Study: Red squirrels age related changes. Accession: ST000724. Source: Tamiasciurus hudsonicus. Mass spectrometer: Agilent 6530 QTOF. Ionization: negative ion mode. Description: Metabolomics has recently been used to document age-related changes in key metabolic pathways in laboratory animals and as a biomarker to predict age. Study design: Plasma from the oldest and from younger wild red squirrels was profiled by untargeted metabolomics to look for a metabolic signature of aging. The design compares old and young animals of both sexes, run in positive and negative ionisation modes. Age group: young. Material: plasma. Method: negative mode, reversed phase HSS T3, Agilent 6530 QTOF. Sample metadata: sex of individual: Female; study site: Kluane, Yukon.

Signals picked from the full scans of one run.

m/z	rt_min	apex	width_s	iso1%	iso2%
976.675	22.75	1.1e3	3	-	-
828.609	22.76	5.9e3	4	51	20
379.267	22.76	5.2e3	3	-	-
658.390	22.76	4.7e3	3	-	-
431.316	22.76	4.4e3	4	30	-
700.400	22.76	4.3e3	4	-	-
338.193	22.76	4.0e3	3	-	-
717.432	22.76	3.7e3	4	58	-
663.399	22.76	3.6e3	6	65	33
659.396	22.76	3.4e3	3	32	-
951.661	22.76	2.9e3	3	-	-
442.158	22.76	2.8e3	4	37	51
877.661	22.76	2.8e3	3	65	-
639.414	22.76	2.8e3	3	-	-
442.072	22.76	2.5e3	2	-	-
459.294	22.76	2.5e3	3	-	-
456.141	22.76	2.4e3	4	-	-
433.170	22.76	2.4e3	3	45	-
436.125	22.76	2.2e3	2	-	-
377.166	22.76	2.1e3	3	-	-
641.408	22.76	1.9e3	3	-	-
652.372	22.76	1.8e3	8	-	-
370.244	22.76	1.8e3	7	-	-
746.434	22.76	1.8e3	5	-	-
676.394	22.76	1.7e3	3	-	-
750.395	22.76	1.6e3	3	-	-
414.130	22.76	1.5e3	3	-	-
215.032	22.76	1.5e3	8	-	-
732.422	22.76	1.5e3	2	65	-
586.347	22.76	1.5e3	3	-	-
118.926	22.76	1.4e3	5	-	-
155.866	22.76	1.4e3	3	-	-
614.510	22.76	1.4e3	3	-	-
502.172	22.76	1.4e3	3	-	-
696.426	22.76	1.4e3	5	-	-
681.385	22.76	1.3e3	3	-	-
729.390	22.76	1.3e3	4	-	-
965.619	22.76	1.3e3	4	77	-
680.383	22.76	1.3e3	2	-	-
990.678	22.76	1.2e3	3	66	-
